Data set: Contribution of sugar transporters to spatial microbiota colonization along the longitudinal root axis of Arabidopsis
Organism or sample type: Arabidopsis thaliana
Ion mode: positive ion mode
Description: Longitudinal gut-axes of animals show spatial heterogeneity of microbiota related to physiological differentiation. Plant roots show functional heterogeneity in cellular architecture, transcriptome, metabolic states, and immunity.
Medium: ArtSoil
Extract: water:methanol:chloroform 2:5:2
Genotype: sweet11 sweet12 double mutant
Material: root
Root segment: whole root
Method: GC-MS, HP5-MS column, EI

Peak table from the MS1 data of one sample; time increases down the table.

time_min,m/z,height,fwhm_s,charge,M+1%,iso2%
5.11,191.1,1.3e4,1,-,-,-
5.11,160.0,2.7e3,1,-,-,-
5.12,99.0,1.1e4,1,-,-,-
5.12,113.0,3.4e3,2,-,-,-
5.12,114.0,3.3e3,1,-,-,-
5.12,142.0,2.3e3,1,-,-,-
5.12,100.0,1.5e4,1,-,-,-
5.12,157.0,1.0e4,1,-,-,-
5.12,141.0,9.8e3,1,-,-,-
5.12,71.0,8.3e3,2,-,-,-
5.12,102.0,4.3e3,2,-,-,-
5.12,85.0,3.6e3,2,-,-,-
5.12,84.0,3.3e3,2,-,-,-
5.12,158.0,2.6e3,1,-,-,-
5.12,123.0,2.2e3,1,-,-,-
5.13,192.0,1.8e4,1,1,20,10
5.13,94.6,1.7e4,1,-,-,-
5.13,162.0,1.6e4,1,-,-,-
5.13,138.0,1.5e4,1,-,-,-
5.13,137.0,1.4e4,1,-,-,-
5.13,166.0,1.4e4,1,1,12,6
5.13,133.0,1.4e4,2,-,-,-
5.13,208.0,1.2e4,1,1,22,10
5.13,88.0,1.0e4,2,-,-,-
5.13,132.0,1.0e4,2,-,-,-
5.13,81.0,8.3e3,2,-,-,-
5.13,115.0,6.8e3,2,-,-,-
5.13,121.0,6.1e3,1,1,15,-
5.13,139.0,4.6e3,1,-,-,-
5.13,96.9,4.5e3,2,-,-,-
5.17,89.0,1.7e4,1,-,-,-
5.17,159.0,1.5e4,1,1,18,-
5.18,84.0,3.0e3,1,-,-,-
5.18,140.0,3.6e3,5,-,-,-
5.19,221.0,2.6e3,1,1,25,-
5.23,173.1,3.2e3,2,-,-,-
5.24,117.0,1.6e4,2,-,-,-
5.24,133.0,1.6e4,2,-,-,-
5.25,191.0,1.8e4,1,1,17,11
5.25,105.0,4.7e3,2,-,-,-
